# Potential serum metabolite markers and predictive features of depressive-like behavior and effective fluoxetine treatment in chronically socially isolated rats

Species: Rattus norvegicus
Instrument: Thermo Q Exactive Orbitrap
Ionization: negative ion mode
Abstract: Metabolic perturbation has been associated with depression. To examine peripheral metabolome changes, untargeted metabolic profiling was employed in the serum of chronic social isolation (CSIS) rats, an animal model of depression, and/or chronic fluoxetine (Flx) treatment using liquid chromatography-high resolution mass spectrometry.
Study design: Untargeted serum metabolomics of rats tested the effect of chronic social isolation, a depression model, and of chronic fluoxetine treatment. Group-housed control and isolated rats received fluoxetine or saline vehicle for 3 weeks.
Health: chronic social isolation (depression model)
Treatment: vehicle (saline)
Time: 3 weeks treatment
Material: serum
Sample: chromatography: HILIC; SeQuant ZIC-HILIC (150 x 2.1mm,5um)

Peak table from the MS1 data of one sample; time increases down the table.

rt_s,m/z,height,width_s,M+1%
173,134.8663,1.6e5,36,-
173,529.1589,1.4e5,13,-
173,549.3428,1.2e5,13,34
173,778.3847,1.1e5,13,-
173,523.3273,9.4e4,13,-
173,160.8978,8.4e4,29,-
173,166.0099,8.3e4,19,-
173,494.2578,7.5e4,20,36
173,162.8950,7.2e4,39,-
173,853.4061,6.9e4,16,-
173,313.0323,4.9e4,10,-
173,531.1566,4.9e4,13,-
173,352.1224,4.7e4,13,-
173,127.9973,4.1e4,16,-
173,159.8704,3.5e4,36,-
173,288.8768,3.5e4,19,-
173,128.0744,3.0e4,19,-
173,196.0232,2.3e4,19,-
173,82.0303,1.9e4,49,-
173,84.9911,1.9e4,91,-
173,172.0413,1.8e4,36,-
173,240.0497,1.8e4,23,-
173,353.2004,1.1e4,19,-
176,119.0515,4.5e5,13,-
176,134.0386,3.6e5,16,7
176,163.0411,2.9e5,13,-
176,133.0307,2.3e5,13,-
176,467.0220,1.9e5,13,-
176,279.0597,1.8e5,16,16
176,456.0606,1.8e5,13,-
176,178.0279,1.6e5,19,-
176,593.3442,1.6e5,10,-
176,244.0463,1.0e5,16,-
176,136.8643,8.9e4,33,-
176,108.0467,6.6e4,19,-
176,146.0622,6.2e4,19,-
176,68.2531,4.5e4,16,-
176,292.1223,4.4e4,16,-
176,79.9567,3.6e4,13,-
176,149.0617,3.5e4,13,-
